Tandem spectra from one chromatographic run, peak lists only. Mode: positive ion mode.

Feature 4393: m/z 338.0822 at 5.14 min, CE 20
43.0173 6
45.1639 2
53.0010 2
55.0531 2
61.0078 2
63.0049 2
72.0805 6
89.0348 1
98.4059 2
102.0537 1
113.1053 2
116.0477 4
117.0491 2
119.0572 1
120.0800 2
122.0576 4
127.0363 2
131.1142 2
137.7402 2
144.0420 45
145.0469 5
149.0762 2
150.0530 18
151.0564 2
151.0768 2
162.0526 100
163.0570 12
165.9598 2
167.9922 2
173.1261 10
199.0164 1
208.1331 1
221.0738 2
231.0744 2
260.0988 3
338.0816 12

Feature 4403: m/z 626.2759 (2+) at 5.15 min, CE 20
44.0524 7
70.0640 19
107.8708 7
116.0676 16
131.0485 7
151.0593 24
159.0771 6
186.0568 7
208.1039 8
209.0371 6
213.1039 6
243.1483 7
245.1344 8
254.1112 6
254.1266 6
286.0968 17
345.0834 9
345.2032 6
353.1117 7
383.1815 6
400.1853 7
483.7104 7
537.2352 6
540.2333 6
552.2421 6
553.2542 7
554.2601 7
554.7603 7
560.2412 6
568.7417 11
617.7700 10
626.2756 100
627.7816 20
655.2773 6
699.2877 11
1044.2965 7

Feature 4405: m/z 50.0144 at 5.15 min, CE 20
50.0144 100

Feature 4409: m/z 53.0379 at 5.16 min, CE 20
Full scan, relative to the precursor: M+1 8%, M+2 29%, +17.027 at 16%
41.1699 100

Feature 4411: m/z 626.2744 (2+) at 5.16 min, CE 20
70.0645 17
116.0687 5
127.0914 6
151.0614 6
155.0784 6
166.0707 19
171.0735 8
201.1411 6
211.1049 5
217.0380 5
228.1312 5
253.0850 6
268.1260 10
284.0906 5
286.1339 7
383.1879 11
425.1693 7
448.0950 4
483.7100 16
484.2111 5
531.7305 5
548.1390 5
553.2547 7
554.2577 7
555.7599 10
568.7477 5
590.7612 5
618.2825 5
626.2764 100
627.7787 15
628.2843 10
629.2628 6
699.2975 11
701.3011 6
841.3609 5
939.4561 5

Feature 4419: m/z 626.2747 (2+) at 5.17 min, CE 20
70.0638 5
116.0703 7
127.0844 8
136.0738 6
150.0521 6
151.0576 8
166.0691 7
174.0937 5
181.0928 5
185.0908 5
198.0950 5
214.1284 5
256.0615 6
286.1348 9
314.6328 5
315.1211 8
383.1863 11
455.2808 6
484.2113 5
484.7129 6
513.2324 5
515.1899 5
527.2571 5
554.7497 5
569.2424 7
569.7384 6
589.2154 8
591.7578 6
594.2040 5
626.2759 100
654.2770 5
699.2954 11
770.3292 7
796.3438 5
841.3682 6
869.3609 6

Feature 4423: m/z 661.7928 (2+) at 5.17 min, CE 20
65.3890 5
70.0639 7
151.0603 10
153.1066 8
166.0699 11
171.0607 7
177.0504 6
187.1073 10
205.0951 8
229.1210 6
280.0910 6
282.1330 7
298.1108 9
320.0953 5
347.2057 7
353.1059 5
367.1453 9
448.6916 6
468.2124 7
507.1770 6
510.2989 6
515.1960 6
531.1105 6
553.2280 6
566.2059 6
611.2368 6
615.1814 5
617.2734 6
624.2928 9
626.2214 7
637.2819 6
659.9365 9
661.7924 100
687.1845 7
789.0207 6
1227.8876 6

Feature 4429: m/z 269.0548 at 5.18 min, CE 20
41.0370 6
43.0187 9
43.0545 6
45.0324 6
53.0389 6
55.0535 12
56.0492 16
59.0492 6
61.0248 7
65.0384 6
71.0490 9
73.0282 6
80.0532 6
82.0648 11
85.0288 6
108.0435 7
109.4071 6
110.0595 8
124.0205 21
130.0821 9
136.0389 6
136.0741 6
152.0136 29
153.0987 6
164.0920 7
165.0616 6
180.0092 100
181.0100 8
182.0045 13
182.0351 7
206.1184 6
211.1047 16
250.1207 6
251.0476 8
251.1081 10
252.1165 6

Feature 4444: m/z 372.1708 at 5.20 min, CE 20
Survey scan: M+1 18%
43.0031 2
45.0314 3
57.0675 3
68.0490 2
69.0322 2
69.0664 3
73.0271 4
83.0592 2
85.0650 3
95.0576 12
102.0169 2
109.0592 3
110.0576 2
112.0855 18
113.0876 3
134.0590 3
136.0742 2
137.0750 3
150.1004 2
150.1142 2
160.0686 2
167.0542 8
169.1309 2
169.9864 2
178.0848 3
178.1231 6
179.0789 3
196.1412 100
197.0656 3
197.1454 5
206.0798 3
215.1347 2
246.1028 2
267.1135 3
302.1421 2
360.1021 2

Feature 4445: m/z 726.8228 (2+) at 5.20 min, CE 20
60.0438 6
70.0637 6
86.0566 6
143.0802 8
149.0419 6
155.0672 6
155.0762 7
166.0692 7
167.0529 7
168.0621 5
171.0722 6
189.0830 6
201.0853 6
210.1088 7
213.0855 6
258.1038 35
274.0900 7
283.1008 7
287.1341 6
301.1182 5
303.1143 8
383.1870 16
384.1565 7
384.1892 8
403.1874 5
462.2185 7
470.2243 5
478.2910 6
598.8757 9
664.9809 6
708.2401 5
712.5478 6
726.8218 100
728.3301 9
817.8883 6
875.3973 6

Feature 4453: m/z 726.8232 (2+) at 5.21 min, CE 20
86.0591 9
102.0529 5
172.0706 4
173.0533 5
173.0897 12
180.0113 4
216.1012 5
238.1524 5
240.0937 4
246.1428 4
258.1089 12
270.0605 6
270.1001 4
286.1374 9
297.1088 4
317.1403 5
383.1508 6
396.1529 4
403.1245 4
410.1573 4
418.1252 4
423.1669 5
428.1530 4
434.0896 4
514.1835 4
533.2347 7
556.2564 6
557.2687 6
569.2662 5
598.2754 4
635.2806 4
724.9904 5
726.8229 100
728.3273 12
841.4099 4
881.4028 5

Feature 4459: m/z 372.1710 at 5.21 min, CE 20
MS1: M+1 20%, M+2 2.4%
43.0176 3
45.0326 4
55.0170 1
56.0486 1
57.0331 2
57.0693 4
68.0487 1
81.0516 1
83.0596 1
85.0623 1
93.0426 2
95.0591 20
96.0620 5
99.0121 1
112.0846 12
113.0214 2
114.0921 1
122.0639 1
147.9806 1
148.1108 1
151.0744 1
167.0547 2
178.0857 2
178.1307 9
179.1344 2
189.0921 1
190.0678 1
196.0922 3
196.1422 100
197.1246 1
197.1456 11
198.0700 1
239.1526 1
244.0679 2
349.1353 1
372.1714 2

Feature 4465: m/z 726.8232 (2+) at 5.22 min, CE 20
70.0641 9
87.0655 9
126.0514 7
129.1035 8
143.0796 12
167.0807 7
169.0561 7
173.0898 21
187.0762 9
197.1263 11
213.0871 9
219.0753 7
226.1533 8
240.0968 9
258.1058 14
270.1051 7
280.1233 9
286.1359 13
301.1203 7
325.1472 8
367.1424 7
370.1859 8
383.1813 7
488.2189 7
503.7315 7
504.2318 7
529.0948 6
533.2297 19
568.2637 7
669.3497 9
725.2822 8
726.8235 100
728.3303 10
730.3456 10
780.5834 7
902.4166 7

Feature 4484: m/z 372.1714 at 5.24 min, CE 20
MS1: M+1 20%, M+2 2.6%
95.0580 12
96.0634 1
112.0850 19
113.0204 1
178.0838 2
178.1308 9
196.1415 100
197.1450 11
372.1713 3

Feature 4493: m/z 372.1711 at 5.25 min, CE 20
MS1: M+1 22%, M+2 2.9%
43.0175 1
73.0259 1
95.0591 10
112.0850 22
137.0697 1
178.1322 7
196.1419 100
197.1446 12
372.1742 3

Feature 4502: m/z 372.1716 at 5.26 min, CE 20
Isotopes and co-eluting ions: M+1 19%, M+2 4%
95.0587 11
95.0689 1
112.0850 23
148.0374 1
178.1312 12
179.1337 1
196.1420 100
197.1458 15
198.1462 2
372.1732 3

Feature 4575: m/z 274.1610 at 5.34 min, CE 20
41.0379 19
41.0437 16
43.0167 93
44.0119 18
44.0517 24
45.0333 30
46.0648 35
55.9321 23
57.0325 43
57.0688 16
58.0646 46
60.0442 17
60.0802 56
66.0400 21
69.0335 24
73.0647 27
85.0279 87
99.0243 21
113.0585 100
114.0626 21
144.0678 15
161.0302 23
186.0201 22
186.1255 18
188.0146 19
195.0181 20
197.0846 24
198.0907 17
202.0473 21
210.0192 16
210.1448 19
214.0664 21
215.0861 15
216.0269 15
227.0551 21
274.1605 59

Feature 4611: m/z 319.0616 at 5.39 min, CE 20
41.0378 10
43.0176 5
43.0669 2
45.0335 8
60.0438 2
60.0831 3
61.0395 2
69.0326 8
70.0353 3
71.0498 2
73.0282 3
79.0162 2
85.0277 8
99.0060 3
100.0732 4
101.0193 3
113.0214 4
125.0176 2
126.0907 2
130.0602 2
138.7564 2
143.0318 100
144.0365 3
159.0280 2
181.0741 2
187.1432 2
191.0595 2
197.0581 2
201.0524 2
211.0836 5
218.0656 2
223.0830 4
247.0338 2
255.0870 2
301.1172 4
302.1144 3

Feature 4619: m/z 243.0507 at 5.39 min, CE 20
40.0176 43
41.0379 10
44.0492 16
46.0666 21
53.0385 34
55.0643 13
59.0480 18
70.0646 34
86.0950 9
97.0636 14
111.0423 23
114.0219 14
116.0669 16
120.0182 7
120.0681 17
123.0434 23
131.0732 17
132.0418 16
133.0744 15
141.0506 17
142.0675 19
154.0328 9
159.0657 14
161.0455 15
167.0564 16
169.0720 10
179.0544 100
180.0578 13
181.0669 12
188.0672 20
189.0533 13
194.0840 19
197.0690 14
212.0552 26
224.1277 16
226.1205 17

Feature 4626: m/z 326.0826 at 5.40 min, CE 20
43.0171 17
44.0493 14
45.0333 33
57.0328 10
70.0625 13
77.0376 12
84.0807 7
85.0259 11
120.0782 9
121.0262 8
121.0623 8
122.0585 29
132.0428 7
136.0368 8
140.0500 11
144.0961 13
145.0453 13
149.0206 8
149.0688 8
150.0520 100
151.0553 8
152.1039 9
163.0564 10
164.0119 10
175.0756 8
182.0783 8
183.1441 9
192.0639 10
196.1440 10
218.0796 9
244.0564 14
262.0132 8
296.1280 8
309.1536 11
321.2011 8
326.0841 10

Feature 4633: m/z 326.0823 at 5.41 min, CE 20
43.0174 17
57.0310 35
57.0685 12
59.0486 12
60.0797 29
71.0118 13
82.0639 11
95.0116 12
112.0737 15
114.0634 16
121.0263 47
121.0621 13
122.0575 46
127.0379 11
133.0244 11
133.0694 14
137.0601 21
141.0167 22
144.1020 12
145.0475 28
149.0435 12
150.0536 100
152.0656 27
166.1476 20
181.0933 12
184.0791 17
185.0745 12
185.9557 15
193.0653 11
202.0454 16
206.0846 13
214.1058 12
265.1071 12
281.1280 14
283.9761 17
292.0449 14

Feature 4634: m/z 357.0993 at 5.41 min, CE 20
45.0326 52
45.0437 16
55.0645 15
57.0321 22
69.0348 18
69.0449 22
70.0276 24
70.0642 27
85.0276 22
86.0977 14
95.0103 17
109.0373 16
114.0638 19
124.0488 21
125.7781 14
134.0247 17
149.0592 15
153.0145 14
161.0602 19
164.0679 81
164.1056 14
167.0666 22
181.0696 100
182.0730 19
182.0819 31
183.1098 44
184.1214 24
200.0679 22
206.0592 19
216.1342 17
223.0802 17
275.0839 15
275.0976 19
321.0778 15
339.0948 25
340.0961 18

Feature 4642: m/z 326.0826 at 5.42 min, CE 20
44.9786 13
53.0429 13
55.0529 13
57.0331 12
58.0634 12
60.0819 18
70.0628 24
71.0674 11
77.0379 9
95.0594 21
114.0657 12
116.0684 11
122.0589 29
132.0411 9
133.0889 10
135.0331 10
141.0129 12
142.0570 12
145.0469 17
150.0526 100
152.0361 12
152.0638 13
171.1035 10
173.0808 12
174.0561 9
207.0635 16
211.1072 10
217.0009 14
237.0954 10
245.1230 10
252.9779 10
262.0670 10
266.0617 12
267.0268 10
309.1534 15
326.0824 16

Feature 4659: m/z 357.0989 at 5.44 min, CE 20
43.0171 11
70.0275 7
84.0422 8
93.0462 8
94.0277 10
98.0414 8
108.0521 8
113.1048 20
124.0482 38
130.0477 10
134.0939 8
135.0639 8
135.9695 7
141.0989 8
150.1045 7
155.1153 18
163.0583 9
179.0676 8
180.0450 12
180.0629 17
180.0986 14
181.0694 100
182.0690 7
182.0804 9
184.0129 7
197.0611 9
211.1009 9
223.0796 39
223.0975 9
224.0775 7
227.0972 7
228.1329 9
246.1396 11
266.1460 10
339.0889 24
339.1147 7

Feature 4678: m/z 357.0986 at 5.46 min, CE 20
42.0352 8
43.0172 11
57.0321 10
61.0368 10
70.0278 17
70.0653 8
71.0610 13
86.0950 9
122.0573 9
124.0489 18
124.9897 9
125.0443 9
136.0333 8
136.0733 13
136.9790 9
146.0554 12
148.0685 9
150.9320 7
151.0667 9
151.0908 7
163.1028 10
166.0605 12
167.0768 10
168.0213 8
180.0616 24
180.0808 10
180.1039 9
181.0688 100
182.0721 11
195.9766 11
200.0659 14
208.0228 9
223.0799 14
248.0822 9
274.0553 11
303.0709 8

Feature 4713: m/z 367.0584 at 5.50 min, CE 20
44.0484 23
45.0323 28
46.0644 21
47.0120 28
61.0394 27
68.0566 37
71.0461 22
74.0597 35
105.0744 31
126.0890 28
130.0638 26
132.0451 23
136.0584 35
143.0735 24
143.1155 22
146.0594 53
169.0699 22
174.0597 31
177.0733 24
190.0835 100
191.0778 41
191.1201 27
192.0300 22
192.0757 22
193.0682 27
197.0611 30
204.0246 32
216.0709 32
235.0799 60
236.0739 26
238.1502 25
250.0115 32
251.9757 26
273.1013 21
349.1509 25
367.0593 25

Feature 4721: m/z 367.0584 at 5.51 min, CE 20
43.0526 15
48.5506 17
56.0466 16
57.0450 17
57.0697 13
60.0795 22
61.0380 29
69.0692 13
72.0799 27
116.0669 14
120.0822 24
124.0391 19
124.0740 14
135.0528 17
135.1024 16
136.0601 48
136.0738 16
138.9307 15
162.0511 17
162.0825 16
165.0722 14
172.0499 22
172.0695 15
174.0872 26
175.0620 14
190.0612 16
190.0826 100
191.0292 20
197.0648 24
207.1161 14
208.9978 14
217.0680 15
235.0785 25
235.1079 19
236.0822 26
363.1652 13

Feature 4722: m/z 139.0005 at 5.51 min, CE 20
51.0215 43
53.0003 66
53.0061 32
55.0168 100
111.0438 45

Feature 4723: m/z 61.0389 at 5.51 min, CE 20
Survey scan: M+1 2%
40.9222 90
41.1084 100
52.8343 90

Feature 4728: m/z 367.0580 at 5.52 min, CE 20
43.0165 22
44.0138 21
55.0168 17
57.0329 15
57.0484 21
61.0384 18
62.0584 35
73.0273 19
81.0323 18
84.0802 19
95.0582 19
114.0636 16
114.0960 21
127.1199 20
136.0625 16
143.0815 18
144.0771 24
152.0943 15
158.0935 20
170.0412 25
170.0580 15
174.0873 16
175.0932 29
189.0763 18
190.0597 47
190.0828 94
191.0291 34
191.1161 16
197.0638 29
199.0181 33
206.0147 18
207.0825 22
235.0800 100
236.0741 45
251.1087 18
351.1336 15

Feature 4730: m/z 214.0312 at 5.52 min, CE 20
42.0334 7
43.0174 22
43.0279 13
44.9793 4
46.0644 6
53.0390 10
55.0163 22
55.0531 8
57.0437 6
58.0524 6
67.9876 4
68.0109 5
68.0357 5
68.9959 2
70.0642 40
72.0778 6
76.0381 3
77.0373 5
86.0962 9
95.0118 14
96.0164 5
97.0525 6
99.0881 4
138.6846 3
139.0008 100
139.5471 2
150.9879 1
156.0494 5
168.0277 5
168.0645 5
169.0679 8
169.1011 5
170.0777 34
170.1155 7
185.1004 10
198.0721 5

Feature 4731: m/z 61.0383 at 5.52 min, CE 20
41.2799 100
45.2719 100
47.5969 100
54.7257 100
56.3668 100

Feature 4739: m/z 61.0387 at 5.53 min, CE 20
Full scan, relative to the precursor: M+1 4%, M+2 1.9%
45.0660 100
47.1836 100
48.4006 100
49.6906 100
54.4946 100

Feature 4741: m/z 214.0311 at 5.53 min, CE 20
41.0383 18
42.0324 9
43.0282 23
43.0536 20
44.0119 10
44.0495 10
53.0014 10
53.0368 7
55.0167 36
55.0308 7
55.0531 10
57.0331 10
59.0492 6
67.0531 7
68.0564 8
70.0645 85
71.0478 8
80.0493 9
81.0320 10
82.0609 8
84.0524 8
95.0109 22
96.0443 8
97.0631 10
108.0418 9
111.0538 6
121.0604 9
139.0005 100
139.0148 17
140.0035 13
142.0588 7
151.0535 7
170.0770 74
185.1008 16
187.1024 8
199.0760 7

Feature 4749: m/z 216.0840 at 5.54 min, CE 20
41.0386 5
42.0324 5
44.9793 5
46.0644 5
53.0370 6
55.0170 52
58.0645 7
58.9938 7
70.0278 10
70.0639 100
71.0486 10
73.0635 6
81.0318 5
81.0560 8
93.0577 6
114.1230 5
116.0342 5
116.0818 6
120.0409 6
121.0641 18
124.0740 6
126.0195 7
140.0020 7
141.9685 6
142.0487 5
143.0266 5
145.0366 3
148.0738 6
148.0937 5
155.0587 8
159.0134 5
183.0636 5
187.0481 3
187.6298 4
200.1059 4
201.0617 5

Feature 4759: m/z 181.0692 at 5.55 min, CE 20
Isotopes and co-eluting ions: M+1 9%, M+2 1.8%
42.0330 40
43.0362 4
53.0125 3
55.0182 4
55.0274 4
56.0484 7
56.0540 5
57.0413 6
57.0530 4
65.9618 4
67.0283 29
69.0435 13
82.0141 3
83.0587 2
103.9307 1
108.0544 10
109.0392 5
109.0561 5
110.0348 3
110.0694 9
111.0687 4
113.0325 6
119.0576 4
120.0782 7
122.0565 3
123.0388 5
123.0462 5
123.0590 3
135.0640 10
136.0320 3
137.0788 8
138.0644 78
163.0596 34
164.0714 7
181.0687 100

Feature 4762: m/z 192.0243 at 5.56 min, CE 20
48.6962 16
52.4261 16
53.1501 16
55.0167 100
55.0809 16
76.3439 16
84.6440 16
94.2367 16
102.5796 16
110.0957 72
118.0637 88
121.0135 81
122.0568 17
130.0636 62
131.0573 91
141.9199 19
146.0614 59
146.0938 98
151.0366 76
165.1042 67

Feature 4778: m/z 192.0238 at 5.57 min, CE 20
40.4130 7
41.0377 54
44.0480 38
45.0322 34
53.0365 39
54.0336 54
62.0122 38
63.1030 9
66.0322 38
77.1259 7
91.0531 60
93.0682 46
115.7369 7
116.8793 7
130.0674 23
137.0509 38
144.0778 57
145.0719 25
146.0938 100
147.0872 13
148.0929 30
175.0922 37

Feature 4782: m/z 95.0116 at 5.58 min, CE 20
40.6512 5
41.0386 29
42.0104 14
42.0338 31
42.2806 6
51.0221 17
53.0017 100
53.0138 23
53.9955 25
54.0094 31
55.2677 5
57.8873 5
71.3605 5
71.6529 5
91.9680 5
95.0108 54

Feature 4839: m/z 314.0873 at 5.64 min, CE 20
41.0382 30
42.0417 13
44.0501 15
49.0104 16
56.0474 19
61.0102 100
62.0132 13
67.0529 15
70.0646 24
72.0926 14
73.0283 15
100.1083 13
112.0733 13
126.0907 16
133.0652 13
135.0291 23
139.0568 32
140.0682 70
152.0551 72
152.1041 15
154.0838 13
159.0257 16
163.0833 14
171.0996 12
172.0961 12
178.9393 12
181.0877 33
189.1350 12
193.0496 12
206.1119 15
224.3957 15
228.0549 12
234.1448 20
237.9727 14
249.0954 14
269.1470 45

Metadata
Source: Homo sapiens
Mass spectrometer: Bruker TIMS tof MS
Preparation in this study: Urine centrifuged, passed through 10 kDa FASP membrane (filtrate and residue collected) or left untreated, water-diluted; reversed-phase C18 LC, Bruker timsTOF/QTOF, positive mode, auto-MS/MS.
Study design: Evaluates filter aided sample preparation (FASP) as a way to isolate both protein and metabolite fractions from one urine sample. Metabolite profiles of FASP filtrate and FASP residue (concentrate) are compared with untreated raw urine by LC-MS.
Run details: extract: untreated raw urine; material: urine; sample source: Urine; chromatography: Reversed phase; Bruker Intensity Solo 1.8 C18-2 (2.1 × 100 mm 1.8 μm 90 Å)
Data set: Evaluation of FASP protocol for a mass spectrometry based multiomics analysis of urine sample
